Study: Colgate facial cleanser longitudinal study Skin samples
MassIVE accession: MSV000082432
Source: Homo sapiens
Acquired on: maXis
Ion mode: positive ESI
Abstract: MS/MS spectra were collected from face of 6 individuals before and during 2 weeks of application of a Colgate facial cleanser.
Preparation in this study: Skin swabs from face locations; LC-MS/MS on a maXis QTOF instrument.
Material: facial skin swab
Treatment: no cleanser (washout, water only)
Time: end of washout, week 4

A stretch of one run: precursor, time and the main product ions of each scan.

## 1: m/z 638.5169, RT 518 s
mz = [95.048, 141.092, 155.103, 171.136, 174.126, 199.158, 221.158, 227.197, 228.201, 229.199, 269.256, 313.259, 338.333, 353.256, 601.356, 635.372, 635.458, 638.511]
intensity = [3, 4, 3, 6, 3, 7, 4, 100, 19, 7, 3, 3, 3, 3, 3, 4, 9, 73]

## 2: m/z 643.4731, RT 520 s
mz = [101.090, 115.072, 117.094, 120.087, 141.165, 212.165, 220.176, 282.237, 283.277, 309.129, 324.251, 331.214, 357.310, 360.188, 387.239, 625.292, 640.482, 643.476]
intensity = [5, 5, 6, 5, 6, 5, 5, 7, 6, 6, 6, 6, 5, 6, 5, 5, 5, 100]

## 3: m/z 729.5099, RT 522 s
mz = [172.137, 205.036, 213.222, 225.104, 291.199, 339.317, 340.331, 369.206, 377.266, 395.165, 422.229, 501.293, 592.488, 725.556, 726.563, 727.534, 727.575, 729.504]
intensity = [2, 2, 2, 2, 2, 3, 3, 3, 2, 2, 3, 2, 2, 2, 2, 7, 3, 100]

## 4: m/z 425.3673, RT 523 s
mz = [109.076, 114.090, 123.041, 188.176, 189.178, 193.082, 202.165, 226.217, 227.217, 244.230, 245.226, 253.146, 255.129, 283.245, 333.165, 408.423, 423.339, 423.379]
intensity = [2, 2, 2, 3, 3, 2, 3, 100, 12, 29, 2, 2, 2, 4, 2, 2, 3, 2]

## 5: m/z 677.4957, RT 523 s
mz = [127.151, 163.156, 175.138, 176.146, 191.097, 199.096, 227.193, 346.232, 363.288, 365.179, 385.230, 389.259, 419.249, 487.341, 635.464, 674.508, 675.486, 677.497]
intensity = [9, 7, 9, 7, 7, 21, 11, 7, 7, 6, 7, 7, 13, 7, 6, 7, 32, 100]

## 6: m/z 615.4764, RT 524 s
mz = [141.102, 151.116, 195.131, 233.114, 251.120, 301.244, 333.168, 361.204, 372.102, 499.333, 533.397, 543.332, 547.444, 579.742, 612.443, 613.461, 613.500, 615.481]
intensity = [3, 2, 2, 2, 2, 2, 2, 2, 2, 2, 2, 2, 2, 2, 3, 7, 4, 100]

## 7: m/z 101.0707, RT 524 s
mz = [101.068, 101.111, 101.537]
intensity = [100, 19, 4]

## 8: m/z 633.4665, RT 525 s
mz = [101.097, 143.110, 145.101, 173.114, 177.054, 223.100, 243.124, 261.233, 272.111, 283.272, 307.258, 349.155, 351.229, 357.264, 435.359, 475.215, 517.354, 633.470]
intensity = [9, 7, 6, 6, 8, 7, 6, 5, 5, 5, 7, 5, 6, 5, 5, 6, 5, 100]

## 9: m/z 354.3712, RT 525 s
mz = [123.118, 199.257, 225.107, 239.084, 241.094, 242.170, 251.112, 281.093, 284.824, 294.076, 295.305, 319.258, 335.188, 337.347, 339.189, 352.210, 352.311, 354.367]
intensity = [4, 3, 3, 3, 1, 1, 2, 3, 2, 3, 5, 4, 5, 2, 3, 2, 4, 100]

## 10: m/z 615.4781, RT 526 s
mz = [95.084, 113.070, 158.069, 170.108, 171.170, 181.086, 193.085, 229.211, 233.165, 243.207, 329.299, 597.447, 611.923, 612.465, 613.310, 613.391, 613.470, 615.474]
intensity = [7, 5, 6, 5, 6, 5, 5, 5, 6, 5, 5, 6, 5, 7, 5, 7, 18, 100]

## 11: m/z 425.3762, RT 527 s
mz = [95.081, 109.098, 111.078, 123.114, 127.110, 149.132, 170.152, 177.159, 197.072, 211.126, 217.191, 226.213, 231.208, 235.137, 244.223, 272.248, 284.271, 425.371]
intensity = [22, 50, 23, 41, 19, 30, 89, 21, 24, 21, 23, 31, 21, 30, 53, 19, 21, 100]

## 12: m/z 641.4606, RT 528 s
mz = [101.059, 117.083, 175.134, 185.150, 195.115, 227.179, 233.193, 239.091, 252.162, 253.112, 256.129, 281.252, 295.165, 317.187, 324.115, 327.240, 639.472, 641.465]
intensity = [7, 3, 3, 4, 4, 3, 4, 3, 3, 3, 3, 3, 4, 5, 3, 3, 4, 100]
